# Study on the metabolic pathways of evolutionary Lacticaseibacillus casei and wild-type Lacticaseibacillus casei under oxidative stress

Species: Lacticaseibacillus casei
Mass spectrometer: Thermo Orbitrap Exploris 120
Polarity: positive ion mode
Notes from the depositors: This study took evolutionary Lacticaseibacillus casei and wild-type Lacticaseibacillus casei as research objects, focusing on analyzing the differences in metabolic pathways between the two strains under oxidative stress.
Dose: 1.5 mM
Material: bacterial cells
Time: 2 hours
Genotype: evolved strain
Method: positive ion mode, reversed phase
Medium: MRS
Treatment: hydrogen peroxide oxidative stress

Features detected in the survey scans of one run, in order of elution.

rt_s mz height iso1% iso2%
178 493.729 1.8e6 53 -
178 464.197 1.8e6 - -
178 271.176 9.7e6 32 -
178 679.353 5.8e6 29 -
178 514.244 5.7e6 56 -
178 290.171 5.4e6 - -
178 626.315 5.0e6 38 -
178 375.187 3.4e6 29 -
178 497.273 2.2e6 - -
178 300.202 1.9e6 - -
178 533.251 1.8e6 - -
178 524.781 8.9e6 57 -
178 332.218 8.9e6 16 -
178 767.369 4.3e6 38 -
178 546.260 3.3e6 44 -
178 330.165 2.7e6 - -
178 578.249 2.4e6 28 -
178 531.938 2.2e6 107 -
178 572.267 2.0e6 - -
178 630.272 1.8e6 - -
179 581.802 1.3e7 65 -
179 599.795 3.1e6 69 -
179 418.201 3.0e6 45 -
179 528.279 2.0e6 - -
179 328.192 1.3e7 41 -
179 585.783 1.3e7 74 -
179 588.300 6.0e6 25 -
179 401.203 4.8e6 19 -
179 448.183 2.5e6 - -
179 266.160 1.9e6 - -
179 315.182 1.8e6 - -
179 244.657 1.8e6 - -
179 430.230 1.3e7 21 -
179 744.690 1.1e7 125 -
179 276.155 1.1e7 12 -
179 519.242 8.4e6 20 -
179 339.664 6.7e6 38 -
179 263.635 6.2e6 - -
179 213.123 4.6e6 - -
179 511.773 3.8e6 61 -
